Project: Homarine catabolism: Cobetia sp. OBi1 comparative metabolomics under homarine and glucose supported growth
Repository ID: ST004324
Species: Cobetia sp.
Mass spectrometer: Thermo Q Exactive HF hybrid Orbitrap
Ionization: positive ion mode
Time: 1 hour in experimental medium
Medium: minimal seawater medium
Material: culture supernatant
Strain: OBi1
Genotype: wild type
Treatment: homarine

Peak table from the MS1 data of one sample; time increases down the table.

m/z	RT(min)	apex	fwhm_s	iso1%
195.088	20.20	2.5e4	18	-
122.061	20.22	2.6e4	29	-
178.123	20.22	2.0e4	21	-
100.088	20.23	1.9e5	65	-
118.087	20.23	1.6e5	106	-
77.039	20.23	3.4e4	63	-
199.054	20.23	2.0e4	47	-
124.004	20.25	5.5e4	227	-
241.019	20.25	4.4e4	67	-
303.960	20.25	3.3e4	67	-
180.109	20.25	2.0e4	29	-
108.045	20.25	1.9e4	6	-
231.983	20.27	8.8e4	263	-
292.971	20.27	2.4e4	7	-
142.004	20.27	2.1e4	16	-
143.155	20.27	1.9e4	21	-
120.973	20.28	1.5e5	36	-
473.266	20.28	2.9e4	18	-
255.963	20.28	2.3e4	50	-
140.144	20.28	2.0e4	23	-
135.102	20.28	1.9e4	29	-
60.067	20.30	3.7e4	28	-
213.160	20.30	2.2e4	67	-
93.041	20.30	1.9e4	16	-
90.092	20.31	9.7e4	426	-
240.023	20.31	3.7e4	37	-
184.181	20.31	2.1e4	20	-
102.092	20.33	1.5e5	11	-
222.058	20.33	2.0e4	40	-
449.338	20.34	7.0e4	8	-
352.260	20.34	2.2e4	47	-
536.166	20.34	2.0e4	57	-
416.374	20.34	1.9e4	8	-
95.050	20.36	1.8e5	24	-
195.975	20.36	1.1e5	286	-
135.077	20.36	1.9e4	38	-
228.105	20.36	1.9e4	22	-
134.072	20.37	2.1e4	38	-
101.080	20.37	2.0e4	5	-
86.097	20.37	1.9e4	6	-
143.049	20.39	1.4e5	14	-
294.124	20.39	2.3e4	91	-
100.025	20.40	2.1e5	17	-
101.108	20.40	2.2e4	116	-
130.933	20.40	2.0e4	25	-
183.102	20.42	2.4e4	25	-
419.316	20.43	1.3e5	6	-
405.301	20.43	1.0e5	7	-
505.401	20.43	6.9e4	10	-
533.327	20.43	4.7e4	10	-
299.258	20.43	2.0e4	7	-
67.042	20.45	2.3e4	31	-
95.050	20.47	1.6e5	6	-
246.933	20.47	1.9e4	21	-
202.922	20.48	4.5e4	108	-
447.348	20.51	2.0e5	4	-
419.316	20.51	5.3e4	5	-
188.942	20.51	2.5e4	207	-
157.980	20.51	2.1e4	61	-
202.918	20.54	2.3e4	93	-
228.105	20.54	2.1e4	20	-
95.050	20.57	1.9e5	4	-
119.069	20.61	1.5e5	15	-
197.972	20.64	2.5e4	50	-
227.345	20.65	2.0e4	11	-
95.050	20.68	1.9e5	27	-
134.072	20.68	2.0e4	8	-
346.951	20.68	2.0e4	12	-
93.041	20.70	2.0e4	24	-
121.029	20.71	1.9e4	8	-
102.092	20.73	1.4e5	16	-
170.027	20.73	6.1e4	157	-
173.993	20.73	3.3e4	133	-
60.067	20.73	2.8e4	15	-
97.051	20.73	2.6e4	7	-
142.004	20.73	1.9e4	19	-
80.050	20.74	2.0e5	200	-
187.945	20.76	2.0e4	76	-
244.935	20.78	5.1e4	161	-
154.948	20.78	4.0e4	46	-
149.060	20.78	2.0e4	50	-
302.925	20.81	3.0e4	127	-
74.061	20.82	1.6e5	119	-
253.965	20.82	6.7e4	255	-
140.005	20.82	3.4e4	45	-
128.107	20.82	2.2e4	18	-
98.985	20.82	2.1e4	47	-
142.997	20.82	1.9e4	19	-
100.076	20.84	2.1e5	50	-
119.069	20.84	1.5e5	14	-
82.538	20.84	3.5e4	17	-
127.051	20.84	1.9e4	23	-
239.985	20.85	5.1e4	236	-
245.969	20.85	3.0e4	186	-
237.955	20.85	2.3e4	106	-
190.957	20.85	2.3e4	89	-
284.989	20.87	2.8e4	67	-
473.265	20.87	2.2e4	20	-
225.985	20.87	1.9e4	6	-
237.988	20.88	1.2e5	286	-
120.973	20.90	1.3e5	19	-
165.114	20.90	2.5e4	42	-
80.050	20.94	1.7e5	15	-
533.326	20.94	6.9e4	8	-
239.965	20.94	3.8e4	18	-
165.064	20.94	2.8e4	55	-
247.961	20.94	2.6e4	40	-
254.966	20.94	2.2e4	74	-
178.123	20.94	2.1e4	40	-
94.547	20.96	2.7e4	9	-
136.062	20.96	2.6e4	126	-
273.127	20.96	1.9e4	8	-
64.017	20.98	2.0e5	30	-
198.001	20.98	4.9e4	256	-
119.082	20.98	2.5e4	8	-
325.961	20.98	2.2e4	35	-
433.332	20.99	1.6e5	5	-
143.049	20.99	1.6e5	38	-
96.045	20.99	1.5e5	12	-
436.343	20.99	1.3e5	5	-
449.338	20.99	1.3e5	6	-
505.401	20.99	1.2e5	7	-
492.406	20.99	1.1e5	5	-
438.380	20.99	9.1e4	6	-
196.108	20.99	6.1e4	11	-
336.311	20.99	5.2e4	7	-
299.258	20.99	4.1e4	6	-
121.029	20.99	3.8e4	7	-
122.970	20.99	2.9e4	140	-
282.280	20.99	2.5e4	9	-
437.997	20.99	2.4e4	26	-
244.024	20.99	2.3e4	53	-
179.054	20.99	1.9e4	6	-
118.087	21.01	1.7e5	35	-
233.981	21.01	2.6e4	192	-
359.922	21.01	1.9e4	25	-
137.071	21.02	2.6e4	60	-
164.137	21.02	2.2e4	80	-
195.088	21.02	2.1e4	91	-
227.344	21.02	2.1e4	38	-
234.186	21.02	2.1e4	69	-
84.081	21.02	1.9e4	19	-
119.069	21.04	1.5e5	4	-
245.096	21.04	1.3e5	208	-
94.546	21.05	4.5e4	45	-
304.937	21.05	2.5e4	37	-
328.979	21.05	2.1e4	54	-
111.081	21.07	2.2e4	15	-
178.058	21.08	2.5e4	129	-
134.072	21.08	2.2e4	14	-
95.050	21.10	1.9e5	6	10
142.997	21.10	2.1e4	20	-
168.044	21.10	1.9e4	60	-
148.112	21.10	1.9e4	11	-
74.061	21.11	1.6e5	20	-
121.973	21.11	2.3e4	68	-
230.065	21.13	2.8e4	115	-
414.981	21.13	1.9e4	7	-
226.937	21.15	3.5e4	194	-
136.087	21.15	2.6e4	153	-
188.128	21.15	2.1e4	9	-
437.997	21.15	2.1e4	49	-
280.984	21.15	1.9e4	7	-
536.166	21.16	2.2e4	29	-
151.087	21.18	2.0e4	60	-
170.118	21.19	2.3e4	89	-
113.060	21.19	2.1e4	25	-
325.961	21.19	1.9e4	5	-
136.950	21.21	3.6e4	41	-
136.076	21.21	2.2e4	19	-
273.127	21.21	2.1e4	37	-
118.087	21.22	1.5e5	5	-
260.913	21.22	3.5e4	61	-
181.939	21.22	3.3e4	24	-
232.984	21.22	2.8e4	61	-
130.933	21.22	2.1e4	16	-
96.045	21.24	1.5e5	6	-
143.049	21.24	1.5e5	12	-
224.979	21.24	2.4e4	31	-
222.025	21.24	2.3e4	59	-
289.959	21.24	2.1e4	60	-
255.963	21.24	2.1e4	86	-
139.076	21.24	2.0e4	29	-
241.011	21.24	1.9e4	31	-
157.134	21.24	1.9e4	27	-
252.145	21.27	2.5e4	80	-
156.983	21.27	1.9e4	57	-
405.300	21.29	1.3e5	8	-
95.019	21.29	3.3e4	34	-
288.254	21.29	2.3e4	6	-
209.154	21.29	1.9e4	6	-
143.049	21.30	1.4e5	40	-
126.042	21.32	4.0e4	234	-
415.212	21.32	3.0e4	61	-
139.087	21.32	2.4e4	46	-
122.060	21.32	1.9e4	55	-
98.985	21.33	2.0e4	31	-
408.369	21.36	1.4e5	6	-
299.259	21.36	1.3e5	5	-
151.097	21.36	1.1e5	5	-
